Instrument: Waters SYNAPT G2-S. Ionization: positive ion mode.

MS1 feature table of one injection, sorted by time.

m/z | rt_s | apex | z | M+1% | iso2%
327.168 | 214 | 2.0e3 | - | - | -
125.096 | 214 | 1.4e3 | - | - | -
131.951 | 214 | 4.6e2 | - | - | -
309.168 | 217 | 1.7e3 | - | - | -
321.167 | 217 | 1.2e3 | - | - | -
297.126 | 217 | 4.2e2 | - | - | -
165.071 | 217 | 3.9e2 | - | - | -
261.110 | 222 | 2.4e3 | - | - | -
394.197 | 222 | 1.9e3 | - | - | -
267.158 | 222 | 1.2e3 | - | - | -
153.066 | 222 | 3.0e2 | - | - | -
469.178 | 226 | 3.5e3 | - | - | -
137.097 | 226 | 2.1e3 | - | - | -
307.153 | 226 | 1.9e3 | - | - | -
203.107 | 226 | 1.6e3 | - | - | -
146.061 | 226 | 1.6e3 | - | - | -
305.136 | 226 | 1.3e3 | - | - | -
168.102 | 226 | 1.1e3 | - | - | -
385.184 | 226 | 9.7e2 | - | - | -
507.241 | 226 | 8.2e2 | - | - | -
485.160 | 226 | 7.8e2 | - | - | -
307.114 | 230 | 3.3e3 | - | - | -
161.096 | 230 | 3.2e3 | - | - | -
401.141 | 230 | 1.6e3 | - | - | -
211.062 | 230 | 1.0e3 | - | - | -
301.162 | 234 | 3.0e3 | - | - | -
121.102 | 234 | 2.4e3 | - | - | -
211.132 | 234 | 2.2e3 | - | - | -
421.112 | 234 | 1.8e3 | - | - | -
229.081 | 234 | 1.7e3 | - | - | -
205.085 | 234 | 1.5e3 | - | - | -
408.132 | 234 | 1.4e3 | - | - | -
335.146 | 234 | 1.4e3 | - | - | -
298.050 | 234 | 1.2e3 | - | - | -
467.184 | 234 | 9.5e2 | - | - | -
152.986 | 234 | 5.3e2 | - | - | -
323.166 | 234 | 5.3e2 | - | - | -
407.132 | 237 | 3.1e3 | - | - | -
423.126 | 237 | 2.3e3 | - | - | -
400.081 | 237 | 2.1e3 | - | - | -
405.115 | 237 | 1.8e3 | - | - | -
319.152 | 237 | 6.9e2 | - | - | -
293.101 | 237 | 4.4e2 | - | - | -
367.136 | 242 | 3.3e3 | - | - | -
173.132 | 242 | 2.8e3 | - | - | -
132.082 | 242 | 1.4e3 | - | - | -
495.199 | 246 | 2.0e3 | - | - | -
303.169 | 246 | 1.7e3 | - | - | -
153.091 | 246 | 1.2e3 | - | - | -
307.150 | 246 | 5.4e2 | - | - | -
523.252 | 251 | 2.4e3 | 1 | 31 | -
331.172 | 251 | 1.6e3 | - | - | -
281.069 | 251 | 9.0e2 | - | - | -
563.241 | 251 | 8.7e2 | - | - | -
409.219 | 251 | 4.6e2 | - | - | -
237.936 | 251 | 4.2e2 | - | - | -
282.222 | 251 | 3.4e2 | - | - | -
135.081 | 254 | 2.4e3 | - | - | -
151.076 | 254 | 2.3e3 | - | - | -
182.058 | 254 | 2.0e3 | - | - | -
548.270 | 254 | 1.9e3 | - | - | -
136.049 | 254 | 4.8e2 | - | - | -
397.147 | 259 | 3.3e3 | - | - | -
337.162 | 259 | 2.6e3 | - | - | -
140.069 | 259 | 2.1e3 | - | - | -
457.204 | 259 | 2.1e3 | - | - | -
455.188 | 259 | 1.7e3 | 1 | 23 | -
250.899 | 259 | 5.3e2 | - | - | -
185.117 | 262 | 3.3e3 | - | - | -
215.128 | 262 | 2.1e3 | - | - | -
245.154 | 262 | 1.5e3 | - | - | -
219.101 | 262 | 5.7e2 | - | - | -
413.142 | 266 | 2.5e3 | - | - | -
191.107 | 266 | 2.3e3 | - | - | -
283.115 | 266 | 1.6e3 | - | - | -
170.061 | 266 | 6.3e2 | - | - | -
203.107 | 271 | 3.4e3 | - | - | -
132.081 | 271 | 3.3e3 | - | - | -
157.101 | 271 | 2.8e3 | - | - | -
235.096 | 271 | 2.5e3 | - | - | -
310.086 | 271 | 2.4e3 | - | - | -
189.128 | 271 | 2.2e3 | - | - | -
159.081 | 271 | 2.1e3 | - | - | -
171.117 | 271 | 2.0e3 | - | - | -
115.055 | 271 | 1.9e3 | - | - | -
189.091 | 271 | 1.9e3 | - | - | -
217.086 | 271 | 1.9e3 | - | - | -
202.067 | 271 | 1.8e3 | - | - | -
237.148 | 271 | 1.8e3 | - | - | -
141.070 | 271 | 1.7e3 | - | - | -
151.112 | 271 | 1.7e3 | - | - | -
187.076 | 271 | 1.7e3 | - | - | -
145.064 | 271 | 1.7e3 | - | - | -
173.096 | 271 | 1.7e3 | - | - | -
263.128 | 271 | 1.5e3 | - | - | -
281.137 | 271 | 1.4e3 | - | - | -
217.122 | 271 | 1.4e3 | - | - | -
169.058 | 271 | 1.3e3 | - | - | -
155.086 | 271 | 1.2e3 | - | - | -
185.133 | 271 | 1.1e3 | - | - | -
245.117 | 271 | 1.0e3 | - | - | -
314.158 | 271 | 7.3e2 | - | - | -
299.147 | 271 | 7.2e2 | - | - | -
115.040 | 271 | 5.9e2 | - | - | -
195.138 | 274 | 3.2e3 | - | - | -
409.183 | 274 | 3.2e3 | - | - | -
235.170 | 274 | 2.9e3 | - | - | -
473.230 | 274 | 2.1e3 | - | - | -
137.060 | 274 | 1.8e3 | - | - | -
125.987 | 274 | 1.4e3 | - | - | -
141.959 | 274 | 1.1e3 | - | - | -
273.114 | 274 | 1.1e3 | - | - | -
353.160 | 274 | 5.8e2 | - | - | -
227.126 | 279 | 2.5e3 | - | - | -
233.153 | 279 | 2.1e3 | - | - | -
451.155 | 279 | 1.9e3 | - | - | -
387.163 | 279 | 1.5e3 | - | - | -
261.148 | 279 | 4.7e2 | - | - | -
354.227 | 282 | 2.7e3 | - | - | -
168.102 | 282 | 2.6e3 | - | - | -
297.167 | 282 | 2.3e3 | - | - | -
108.081 | 282 | 2.1e3 | - | - | -
282.221 | 282 | 3.5e2 | - | - | -
196.913 | 282 | 3.4e2 | - | - | -
219.138 | 287 | 3.4e3 | - | - | -
223.133 | 287 | 3.4e3 | - | - | -
403.089 | 287 | 3.3e3 | - | - | -
163.112 | 287 | 2.9e3 | - | - | -
141.019 | 287 | 2.7e3 | - | - | -
205.122 | 287 | 2.6e3 | - | - | -
201.128 | 287 | 2.4e3 | - | - | -
279.121 | 287 | 2.3e3 | - | - | -
143.086 | 287 | 2.3e3 | - | - | -
446.086 | 287 | 2.1e3 | - | - | -
128.062 | 287 | 2.0e3 | - | - | -
187.112 | 287 | 1.9e3 | - | - | -
183.117 | 287 | 1.9e3 | - | - | -
488.247 | 287 | 1.2e3 | - | - | -
415.142 | 287 | 1.1e3 | - | - | -
325.162 | 287 | 6.9e2 | - | - | -
196.976 | 287 | 4.3e2 | - | - | -
356.243 | 291 | 1.4e3 | - | - | -
486.233 | 291 | 1.1e3 | - | - | -
179.917 | 291 | 4.3e2 | - | - | -
184.885 | 291 | 3.6e2 | - | - | -
191.143 | 294 | 3.3e3 | - | - | -
323.183 | 294 | 8.7e2 | - | - | -
223.907 | 294 | 7.0e2 | - | - | -
208.944 | 294 | 6.6e2 | - | - | -
220.113 | 294 | 2.8e2 | - | - | -
165.091 | 299 | 2.9e3 | - | - | -
373.146 | 299 | 1.6e3 | - | - | -
268.910 | 299 | 1.3e3 | - | - | -
120.081 | 299 | 1.3e3 | - | - | -
425.180 | 299 | 1.1e3 | - | - | -
112.956 | 299 | 9.2e2 | - | - | -
138.092 | 299 | 7.4e2 | - | - | -
142.967 | 299 | 7.0e2 | - | - | -
307.191 | 299 | 5.4e2 | - | - | -
457.203 | 302 | 3.0e3 | - | - | -
294.140 | 302 | 1.6e3 | - | - | -
281.172 | 302 | 1.4e3 | - | - | -
126.972 | 302 | 1.3e3 | - | - | -
223.169 | 302 | 1.1e3 | - | - | -
154.967 | 302 | 8.4e2 | - | - | -
237.934 | 302 | 4.9e2 | - | - | -
467.183 | 302 | 4.6e2 | - | - | -
205.159 | 302 | 4.5e2 | - | - | -
124.956 | 302 | 4.1e2 | - | - | -
177.055 | 307 | 2.9e3 | - | - | -
289.103 | 307 | 2.9e3 | - | - | -
149.096 | 307 | 2.2e3 | - | - | -
245.117 | 307 | 1.8e3 | - | - | -
349.089 | 307 | 1.7e3 | - | - | -
298.051 | 307 | 1.6e3 | - | - | -
305.093 | 307 | 1.4e3 | - | - | -
523.081 | 307 | 1.4e3 | - | - | -
137.060 | 307 | 9.8e2 | - | - | -
130.967 | 307 | 8.1e2 | - | - | -
476.247 | 307 | 7.7e2 | - | - | -
199.149 | 307 | 2.8e2 | - | - | -
181.086 | 311 | 2.3e3 | - | - | -
449.141 | 311 | 1.4e3 | - | - | -
218.928 | 311 | 1.0e3 | - | - | -
301.139 | 311 | 6.0e2 | - | - | -
229.156 | 311 | 4.8e2 | - | - | -
193.917 | 311 | 3.7e2 | - | - | -
195.912 | 315 | 3.5e3 | - | - | -
471.220 | 315 | 2.1e3 | - | - | -
345.180 | 315 | 2.0e3 | - | - | -
467.190 | 315 | 2.0e3 | - | - | -
151.923 | 315 | 1.2e3 | - | - | -
236.939 | 315 | 9.8e2 | - | - | -
411.237 | 315 | 6.8e2 | - | - | -
250.900 | 315 | 5.9e2 | - | - | -
181.933 | 315 | 4.4e2 | - | - | -
137.988 | 319 | 3.3e3 | - | - | -
113.964 | 319 | 2.7e3 | - | - | -
190.933 | 319 | 1.9e3 | - | - | -
117.935 | 319 | 9.1e2 | - | - | -
